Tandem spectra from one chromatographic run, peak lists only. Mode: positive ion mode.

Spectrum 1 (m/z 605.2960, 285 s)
{"ms2": [[159.007,17],[184.123,15],[185.133,21],[213.164,27],[228.184,25],[343.233,22],[441.265,16],[447.234,100],[448.244,16],[545.269,42]]}

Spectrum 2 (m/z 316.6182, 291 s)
{"ms2": [[149.058,27],[178.077,7],[200.072,7],[224.090,8],[273.086,11],[282.016,7],[282.056,12],[282.093,100],[294.101,19],[315.089,19]]}

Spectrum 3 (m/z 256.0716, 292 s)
{"ms2": [[195.137,100],[212.024,30],[218.034,58],[223.031,27],[226.035,28],[227.065,34],[229.047,41],[234.951,28],[236.033,28],[245.068,39]]}

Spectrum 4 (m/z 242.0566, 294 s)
{"ms2": [[189.057,44],[190.021,46],[199.030,43],[204.014,75],[211.019,32],[222.018,66],[223.035,100],[228.050,39],[231.033,38],[240.051,48]]}

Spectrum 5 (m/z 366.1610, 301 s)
{"ms2": [[133.102,9],[135.114,8],[158.994,8],[177.008,10],[276.122,8],[277.219,22],[279.038,7],[319.238,10],[357.156,100],[357.659,39]]}

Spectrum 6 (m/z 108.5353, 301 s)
{"ms2": [[89.004,63],[96.008,100],[99.013,53]]}

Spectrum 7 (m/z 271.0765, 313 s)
{"ms2": [[180.011,21],[204.017,29],[233.037,100],[236.014,25],[241.037,26],[244.029,24],[251.041,57],[252.055,83],[260.076,30],[271.074,27]]}

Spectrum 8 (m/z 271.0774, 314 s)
{"ms2": [[224.033,14],[233.039,100],[241.055,33],[242.043,56],[251.038,30],[252.055,36],[257.068,11],[259.051,13],[260.072,34],[261.072,14]]}

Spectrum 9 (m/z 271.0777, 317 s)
{"ms2": [[196.019,27],[220.028,24],[228.035,25],[230.916,30],[233.041,100],[242.041,45],[252.057,39],[254.254,25],[256.266,36],[271.081,35]]}

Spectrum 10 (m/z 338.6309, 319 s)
{"ms2": [[116.990,27],[135.080,22],[243.097,18],[252.098,18],[273.106,29],[285.081,21],[299.087,22],[309.075,20],[313.067,18],[337.104,100]]}

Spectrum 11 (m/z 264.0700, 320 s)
{"ms2": [[196.018,83],[205.021,86],[205.055,89],[214.983,94],[219.004,100],[226.025,83],[237.021,89],[242.054,81],[253.073,97],[254.059,81]]}

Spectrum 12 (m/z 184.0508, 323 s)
{"ms2": [[74.951,16],[133.982,15],[156.136,22],[159.967,27],[161.035,17],[165.036,13],[170.040,75],[179.045,100],[182.051,21],[184.048,34]]}

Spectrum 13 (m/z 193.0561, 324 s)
{"ms2": [[114.975,12],[140.060,15],[155.085,12],[162.039,14],[170.040,100],[174.089,12],[179.043,73],[180.041,15],[183.030,13],[184.052,20]]}

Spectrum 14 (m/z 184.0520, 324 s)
{"ms2": [[152.030,32],[155.087,13],[156.133,25],[159.970,27],[161.037,22],[170.041,100],[170.191,16],[177.981,14],[179.045,65],[182.052,51]]}

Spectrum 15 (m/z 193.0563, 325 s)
{"ms2": [[135.044,10],[149.046,11],[153.061,13],[157.067,14],[161.033,13],[170.041,100],[171.047,11],[183.077,21],[184.043,11],[193.059,38]]}

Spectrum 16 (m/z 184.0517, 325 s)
{"ms2": [[141.962,13],[143.023,9],[152.034,16],[159.895,11],[159.966,27],[161.036,51],[170.040,100],[171.040,10],[179.045,27],[182.045,13]]}

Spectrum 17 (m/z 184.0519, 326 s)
{"ms2": [[142.038,20],[143.999,14],[152.030,29],[159.970,42],[161.033,89],[170.041,100],[172.015,15],[175.037,19],[179.045,28],[182.052,23]]}

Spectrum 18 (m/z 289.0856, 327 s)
{"ms2": [[175.039,7],[229.086,14],[248.061,8],[251.062,7],[257.064,26],[266.070,68],[267.073,4],[275.074,100],[276.079,7],[285.042,4]]}

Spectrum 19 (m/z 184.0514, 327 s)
{"ms2": [[142.046,11],[143.026,12],[152.031,23],[159.969,22],[161.036,82],[161.192,11],[170.040,100],[170.207,11],[179.043,27],[182.047,24]]}

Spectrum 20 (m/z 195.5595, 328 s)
{"ms2": [[152.031,13],[161.037,32],[164.041,6],[170.041,35],[173.043,16],[179.044,28],[182.050,29],[184.052,25],[191.052,6],[193.056,100]]}

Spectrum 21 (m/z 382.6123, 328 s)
{"ms2": [[229.086,16],[257.065,18],[266.069,50],[275.074,25],[285.038,8],[303.050,17],[362.099,9],[371.103,100],[372.104,10],[380.108,38]]}

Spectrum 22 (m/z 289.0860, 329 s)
{"ms2": [[175.036,11],[229.085,21],[248.057,10],[251.066,8],[257.064,48],[266.069,100],[275.074,94],[276.077,7],[284.082,7],[285.041,9]]}

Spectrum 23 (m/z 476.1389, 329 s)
{"ms2": [[229.084,20],[251.067,100],[252.069,7],[257.065,5],[266.068,13],[269.077,30],[275.074,4],[371.103,16],[380.111,6],[476.142,8]]}

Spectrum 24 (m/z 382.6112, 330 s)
{"ms2": [[175.038,14],[229.081,22],[257.065,14],[266.071,53],[275.071,49],[321.062,13],[362.110,14],[363.100,15],[371.108,100],[380.109,22]]}

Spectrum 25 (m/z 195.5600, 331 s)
{"ms2": [[152.030,30],[161.034,38],[161.202,17],[170.042,100],[173.043,16],[179.048,29],[180.048,16],[182.051,13],[193.030,13],[193.060,49]]}

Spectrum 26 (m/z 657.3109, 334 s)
{"ms2": [[227.091,2],[245.133,2],[267.121,4],[381.078,1],[413.175,13],[414.165,2],[433.225,1],[453.212,7],[454.213,4],[657.310,100]]}

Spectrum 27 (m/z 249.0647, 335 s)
{"ms2": [[189.033,44],[197.028,46],[207.988,28],[221.039,27],[226.056,100],[229.025,32],[230.046,50],[235.055,32],[238.057,52],[247.061,34]]}

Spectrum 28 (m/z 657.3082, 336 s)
{"ms2": [[187.090,2],[245.140,5],[267.116,3],[337.100,3],[339.979,4],[413.180,16],[414.181,4],[453.210,8],[599.267,2],[657.309,100]]}

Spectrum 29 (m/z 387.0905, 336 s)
{"ms2": [[133.102,56],[165.056,54],[298.094,59],[313.071,79],[314.075,51],[315.076,71],[359.111,90],[372.064,100],[374.104,57],[387.088,98]]}

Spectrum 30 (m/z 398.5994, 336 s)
{"ms2": [[315.088,13],[326.076,9],[343.082,24],[359.110,41],[372.061,28],[373.061,10],[387.091,100],[390.064,11],[396.094,11],[397.087,15]]}

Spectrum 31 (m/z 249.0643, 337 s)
{"ms2": [[188.020,100],[189.027,27],[197.027,58],[206.033,41],[219.037,73],[226.047,41],[229.027,83],[230.046,26],[238.048,64],[242.989,37]]}

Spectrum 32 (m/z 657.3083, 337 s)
{"ms2": [[187.097,5],[227.084,3],[245.136,2],[337.106,5],[339.977,5],[413.177,17],[414.179,3],[453.207,3],[454.202,2],[657.307,100]]}

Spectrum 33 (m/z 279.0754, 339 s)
{"ms2": [[137.892,21],[183.903,19],[189.011,17],[212.016,16],[232.133,16],[241.034,54],[250.042,60],[256.057,23],[259.035,16],[260.057,100]]}

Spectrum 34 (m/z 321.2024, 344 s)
{"ms2": [[135.113,7],[161.128,8],[223.930,7],[226.957,6],[253.924,6],[281.077,11],[281.107,7],[311.915,6],[316.925,7],[321.200,100]]}

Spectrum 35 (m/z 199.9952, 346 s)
{"ms2": [[121.103,17],[156.970,17],[176.011,33],[176.977,32],[184.007,15],[185.044,31],[194.048,95],[196.044,16],[197.045,25],[199.997,100]]}

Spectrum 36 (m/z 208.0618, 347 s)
{"ms2": [[84.959,23],[109.088,18],[143.993,15],[184.034,16],[185.045,100],[194.033,21],[194.051,46],[194.173,17],[197.055,16],[199.058,26]]}

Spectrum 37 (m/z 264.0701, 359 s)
{"ms2": [[162.072,74],[170.932,64],[184.036,51],[212.028,71],[226.024,100],[232.241,51],[245.046,77],[247.005,59],[253.062,56],[261.057,71]]}

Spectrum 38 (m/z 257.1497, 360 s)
{"ms2": [[189.057,13],[201.064,13],[228.025,22],[229.048,50],[234.046,36],[234.935,28],[248.057,13],[252.952,30],[253.067,42],[257.149,100]]}

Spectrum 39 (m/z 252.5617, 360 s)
{"ms2": [[203.017,17],[212.035,24],[217.020,20],[226.028,100],[230.960,16],[234.041,23],[235.038,49],[241.054,36],[245.048,33],[250.051,29]]}

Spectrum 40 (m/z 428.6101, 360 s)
{"ms2": [[359.075,15],[373.086,13],[387.051,18],[389.123,22],[395.069,10],[402.077,22],[408.095,8],[410.086,7],[417.100,100],[418.104,12]]}

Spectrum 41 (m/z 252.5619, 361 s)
{"ms2": [[139.120,15],[165.052,18],[211.975,13],[226.031,100],[229.973,18],[235.036,63],[236.137,16],[241.054,32],[245.048,19],[246.974,19]]}

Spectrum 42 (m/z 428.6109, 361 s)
{"ms2": [[250.936,8],[359.074,10],[387.047,12],[389.123,20],[395.060,27],[402.075,12],[403.076,9],[417.105,100],[426.104,16],[427.099,11]]}

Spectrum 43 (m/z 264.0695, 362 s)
{"ms2": [[152.036,28],[203.028,29],[226.033,100],[234.281,21],[243.896,23],[244.027,43],[245.051,81],[252.055,45],[253.056,26],[264.069,32]]}

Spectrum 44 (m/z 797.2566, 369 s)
{"ms2": [[172.960,4],[217.098,4],[281.077,100],[282.087,18],[299.090,20],[322.104,4],[539.162,36],[540.173,12],[639.248,4],[695.704,4]]}

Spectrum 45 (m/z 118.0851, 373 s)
{"ms2": [[94.940,5],[118.086,100]]}

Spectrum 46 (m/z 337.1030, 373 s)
{"ms2": [[117.999,21],[125.013,21],[178.877,19],[244.035,30],[261.068,19],[276.905,18],[294.087,22],[310.911,18],[323.363,32],[335.222,100]]}

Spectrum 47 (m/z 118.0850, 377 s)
{"ms2": [[118.049,4],[118.084,100],[118.119,16],[118.296,4]]}

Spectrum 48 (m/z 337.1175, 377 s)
{"ms2": [[103.074,30],[125.015,100],[127.013,17],[156.087,19],[195.969,15],[268.956,15],[272.882,19],[312.929,30],[335.154,17],[335.214,33]]}

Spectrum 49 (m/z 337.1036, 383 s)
{"ms2": [[224.220,7],[287.904,11],[292.864,7],[293.864,9],[306.889,7],[308.904,15],[311.995,7],[316.938,8],[335.217,21],[337.099,100]]}

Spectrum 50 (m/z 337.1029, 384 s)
{"ms2": [[104.064,8],[245.079,9],[267.923,8],[272.891,8],[290.893,10],[294.910,13],[299.065,8],[308.918,9],[310.904,9],[337.106,100]]}

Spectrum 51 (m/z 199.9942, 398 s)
{"ms2": [[116.977,14],[124.998,21],[158.965,14],[165.025,17],[175.967,12],[176.011,13],[176.970,27],[193.984,21],[194.989,16],[199.996,100]]}

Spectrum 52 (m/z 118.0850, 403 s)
{"ms2": [[74.951,5],[76.931,5],[78.982,8],[118.084,100]]}

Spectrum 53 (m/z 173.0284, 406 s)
{"ms2": [[119.060,8],[122.017,7],[131.928,8],[132.003,23],[138.984,11],[142.973,13],[149.929,10],[150.012,100],[156.979,13],[163.973,11]]}

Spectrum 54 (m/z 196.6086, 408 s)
{"ms2": [[81.065,24],[156.960,15],[161.037,33],[165.074,15],[170.040,100],[174.973,60],[179.043,14],[184.096,17],[185.091,20],[192.980,17]]}

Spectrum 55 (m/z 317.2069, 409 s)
{"ms2": [[105.037,7],[139.054,7],[149.047,9],[150.063,8],[248.951,7],[251.189,6],[269.917,13],[315.168,6],[315.209,12],[317.210,100]]}

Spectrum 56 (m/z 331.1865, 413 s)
{"ms2": [[204.934,10],[229.082,11],[270.928,8],[282.928,10],[294.159,8],[297.130,9],[302.865,8],[313.174,10],[315.136,8],[331.186,100]]}

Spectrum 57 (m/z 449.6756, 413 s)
{"ms2": [[84.040,22],[130.050,65],[261.034,14],[293.864,13],[365.178,12],[396.664,12],[431.343,14],[440.685,14],[441.663,12],[449.674,100]]}

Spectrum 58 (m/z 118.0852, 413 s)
{"ms2": [[76.926,11],[118.084,100]]}

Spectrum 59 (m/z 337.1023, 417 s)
{"ms2": [[161.010,7],[237.116,8],[268.898,7],[271.885,8],[296.916,7],[299.899,8],[308.906,24],[322.914,8],[335.143,8],[337.104,100]]}

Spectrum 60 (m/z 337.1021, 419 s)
{"ms2": [[135.062,8],[160.033,9],[287.248,8],[288.987,11],[294.916,22],[303.940,9],[305.045,11],[312.931,8],[330.923,14],[337.100,100]]}

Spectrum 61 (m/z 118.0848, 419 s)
{"ms2": [[76.927,3],[118.085,100]]}

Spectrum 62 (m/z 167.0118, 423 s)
{"ms2": [[84.958,100],[85.962,15],[102.968,36],[107.045,22],[125.986,47],[130.999,16],[143.996,75],[150.985,17],[162.007,49],[167.010,34]]}

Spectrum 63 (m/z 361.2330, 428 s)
{"ms2": [[159.064,6],[299.904,7],[320.880,6],[338.904,14],[343.090,6],[351.958,9],[353.391,5],[359.222,34],[359.714,6],[361.234,100]]}

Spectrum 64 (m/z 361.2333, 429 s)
{"ms2": [[150.104,3],[269.919,5],[278.189,3],[292.930,3],[331.027,3],[338.914,8],[339.161,3],[346.391,4],[359.215,16],[361.236,100]]}

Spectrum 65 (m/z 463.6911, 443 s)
{"ms2": [[84.045,18],[130.049,30],[131.047,6],[177.030,8],[243.044,8],[252.102,11],[282.110,8],[426.171,8],[455.181,8],[463.691,100]]}

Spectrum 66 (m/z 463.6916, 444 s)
{"ms2": [[84.043,9],[130.049,30],[177.033,12],[243.042,6],[399.170,6],[399.668,7],[426.176,8],[447.675,8],[459.217,14],[463.692,100]]}

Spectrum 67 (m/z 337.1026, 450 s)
{"ms2": [[190.877,11],[260.930,11],[294.913,20],[296.904,14],[297.878,10],[298.220,11],[302.947,10],[308.902,16],[308.946,10],[337.103,100]]}

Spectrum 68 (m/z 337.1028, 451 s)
{"ms2": [[179.011,10],[239.938,9],[248.943,11],[300.956,12],[309.854,9],[310.902,11],[314.910,17],[330.921,12],[335.250,11],[337.105,100]]}

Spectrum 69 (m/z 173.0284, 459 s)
{"ms2": [[84.959,8],[104.008,9],[106.023,10],[132.002,30],[148.909,10],[150.012,100]]}

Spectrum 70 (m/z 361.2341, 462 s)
{"ms2": [[206.051,10],[209.067,11],[271.918,18],[311.922,13],[318.928,10],[335.383,10],[338.880,16],[344.085,21],[357.979,10],[361.238,100]]}

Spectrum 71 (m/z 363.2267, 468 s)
{"ms2": [[98.983,100],[133.099,7],[221.060,7],[228.115,7],[284.953,9],[308.924,7],[330.408,14],[356.007,7],[357.917,7],[361.232,43]]}

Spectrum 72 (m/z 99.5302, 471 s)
{"ms2": [[97.028,100],[99.530,97]]}

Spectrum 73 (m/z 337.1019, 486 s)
{"ms2": [[232.887,11],[250.878,12],[254.859,13],[255.876,15],[276.908,11],[288.881,15],[290.917,18],[305.182,20],[309.909,22],[337.105,100]]}

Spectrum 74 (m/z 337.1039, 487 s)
{"ms2": [[229.107,14],[250.936,10],[267.916,10],[305.132,12],[306.900,9],[309.878,16],[312.923,19],[317.072,10],[330.928,8],[337.103,100]]}

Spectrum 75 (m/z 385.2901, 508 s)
{"ms2": [[127.038,11],[251.059,11],[283.122,12],[326.885,11],[327.902,12],[335.878,14],[357.894,11],[359.810,13],[379.060,19],[385.294,100]]}

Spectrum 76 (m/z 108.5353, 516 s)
{"ms2": [[87.004,60],[89.010,27],[95.976,70],[96.011,100],[96.100,38],[104.034,65],[107.020,80]]}

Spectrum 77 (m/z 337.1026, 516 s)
{"ms2": [[160.035,100],[179.068,70],[239.050,82],[263.055,94],[276.906,73],[290.106,79],[290.892,73],[292.897,67],[300.708,82],[313.004,79]]}

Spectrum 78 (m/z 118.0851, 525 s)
{"ms2": [[79.020,14],[118.084,100]]}

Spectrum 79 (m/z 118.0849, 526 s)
{"ms2": [[107.016,6],[118.085,100]]}

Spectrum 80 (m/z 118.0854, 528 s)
{"ms2": [[76.927,10],[118.084,100]]}

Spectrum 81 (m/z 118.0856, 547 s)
{"ms2": [[95.031,11],[118.085,100]]}

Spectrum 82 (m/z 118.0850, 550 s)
{"ms2": [[94.941,4],[118.085,100]]}

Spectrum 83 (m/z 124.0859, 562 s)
{"ms2": [[84.960,10],[120.980,4],[124.084,100]]}

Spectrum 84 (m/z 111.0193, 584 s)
{"ms2": [[87.005,40],[88.005,95],[97.008,100],[98.007,85],[100.014,45],[106.014,70],[107.025,29],[108.025,21],[109.020,19],[109.031,22]]}

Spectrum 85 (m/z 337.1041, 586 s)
{"ms2": [[174.992,8],[199.060,10],[239.932,11],[250.112,8],[251.070,8],[298.908,8],[321.245,9],[330.880,10],[335.300,10],[337.104,100]]}

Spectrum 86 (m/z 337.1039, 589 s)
{"ms2": [[214.122,9],[273.905,15],[279.901,11],[281.898,17],[290.875,11],[292.966,10],[299.904,14],[307.010,11],[322.913,12],[337.104,100]]}

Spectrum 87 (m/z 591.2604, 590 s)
{"ms2": [[444.229,6],[473.235,3],[487.241,6],[488.247,3],[520.245,3],[531.232,8],[532.250,10],[533.254,4],[589.246,5],[591.259,100]]}

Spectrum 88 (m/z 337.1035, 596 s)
{"ms2": [[219.088,8],[253.904,10],[294.241,9],[298.897,9],[299.900,10],[301.899,9],[303.030,9],[311.892,8],[326.916,8],[337.103,100]]}

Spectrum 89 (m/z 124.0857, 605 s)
{"ms2": [[84.957,3],[124.086,100]]}

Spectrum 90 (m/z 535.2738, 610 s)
{"ms2": [[282.280,4],[419.226,8],[432.190,5],[434.241,10],[435.254,5],[436.257,7],[447.215,18],[448.218,4],[491.219,6],[535.273,100]]}

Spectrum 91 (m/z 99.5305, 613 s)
{"ms2": [[91.507,74],[93.016,70],[97.007,100],[97.025,53]]}

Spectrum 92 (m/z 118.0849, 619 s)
{"ms2": [[75.053,4],[94.938,9],[96.012,9],[103.066,5],[118.084,100]]}

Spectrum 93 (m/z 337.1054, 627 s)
{"ms2": [[150.092,10],[177.102,14],[202.895,9],[230.927,12],[268.964,7],[292.904,8],[311.057,8],[334.808,8],[335.238,11],[337.105,100]]}

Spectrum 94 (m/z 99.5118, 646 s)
{"ms2": [[97.009,20],[98.006,22],[99.513,100]]}

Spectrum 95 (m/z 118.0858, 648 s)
{"ms2": [[110.955,4],[118.085,100]]}

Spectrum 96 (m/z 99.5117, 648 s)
{"ms2": [[88.003,100],[93.957,36],[96.983,39],[97.014,95]]}

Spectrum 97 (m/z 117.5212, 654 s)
{"ms2": [[74.937,88],[75.055,100],[94.942,84],[112.947,100]]}

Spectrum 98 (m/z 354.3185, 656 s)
{"ms2": [[99.063,15],[131.090,15],[209.906,14],[252.790,16],[313.308,19],[331.299,100],[338.869,14],[349.293,15],[352.371,14],[354.317,54]]}

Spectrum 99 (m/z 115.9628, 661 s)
{"ms2": [[74.936,13],[115.964,100]]}

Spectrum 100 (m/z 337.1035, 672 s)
{"ms2": [[121.011,20],[160.908,14],[277.087,15],[306.874,14],[310.854,14],[326.901,15],[329.904,19],[334.889,27],[335.231,15],[337.104,100]]}

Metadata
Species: Citrus sinensis
Instrument: maXis 4G
Preparation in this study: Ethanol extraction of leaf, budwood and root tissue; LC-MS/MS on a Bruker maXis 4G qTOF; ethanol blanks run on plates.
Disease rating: 5
Genotype: rootstock Swingle
Extract: ethanol
Material: Roots
Strain: Valencia scion
Setting: orchard grove
Data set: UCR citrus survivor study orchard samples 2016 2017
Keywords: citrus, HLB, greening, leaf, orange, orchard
